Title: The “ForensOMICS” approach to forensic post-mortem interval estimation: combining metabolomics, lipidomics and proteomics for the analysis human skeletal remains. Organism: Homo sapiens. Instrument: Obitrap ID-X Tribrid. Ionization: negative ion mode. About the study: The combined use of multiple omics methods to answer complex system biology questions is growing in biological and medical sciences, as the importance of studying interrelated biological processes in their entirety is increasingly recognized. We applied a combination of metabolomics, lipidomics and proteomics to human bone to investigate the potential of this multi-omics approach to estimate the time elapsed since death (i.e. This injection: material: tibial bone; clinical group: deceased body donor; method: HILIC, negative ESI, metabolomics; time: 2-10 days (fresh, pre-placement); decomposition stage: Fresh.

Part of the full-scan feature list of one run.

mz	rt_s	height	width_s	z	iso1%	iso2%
925.441	97	1.2e5	6	-	-	-
612.297	97	1.2e5	9	-	-	-
525.302	97	7.8e4	16	-	-	-
422.300	97	7.5e4	4	-	-	-
823.393	97	7.0e4	3	-	-	-
476.961	97	2.9e4	5	-	-	-
645.244	97	1.4e5	4	1	43	-
738.377	97	9.5e4	5	-	-	-
764.354	97	8.0e4	4	-	-	-
585.227	97	7.5e4	6	-	-	-
377.083	97	7.5e4	3	-	-	-
970.463	97	6.5e4	6	-	-	-
620.263	97	5.6e4	4	-	-	-
560.222	97	5.5e4	4	-	-	-
451.308	97	5.3e4	4	-	-	-
388.160	97	5.3e4	3	-	-	-
510.323	97	5.2e4	6	-	-	-
359.206	97	4.9e4	8	-	-	-
499.230	97	4.4e4	5	-	-	-
377.256	97	4.3e4	5	-	-	-
621.298	97	3.9e4	4	-	-	-
420.989	98	1.0e5	4	-	-	-
461.191	98	7.2e4	3	-	-	-
710.312	98	7.2e4	6	-	-	-
475.170	98	6.3e4	4	-	-	-
639.309	98	6.1e4	7	-	-	-
588.254	98	5.9e4	5	-	-	-
655.304	98	4.7e4	7	-	-	-
734.345	98	4.7e4	6	-	-	-
564.275	98	4.4e4	5	-	-	-
405.190	98	3.5e4	5	-	-	-
554.201	98	9.5e4	5	1	50	-
439.193	98	9.3e4	4	-	-	-
365.195	98	9.3e4	4	-	-	-
503.201	98	8.9e4	5	-	-	-
662.104	98	8.9e4	2	-	-	-
667.306	98	8.8e4	5	-	-	-
491.200	98	7.5e4	3	-	-	-
532.228	98	7.4e4	2	-	-	-
462.174	98	7.4e4	5	-	-	-
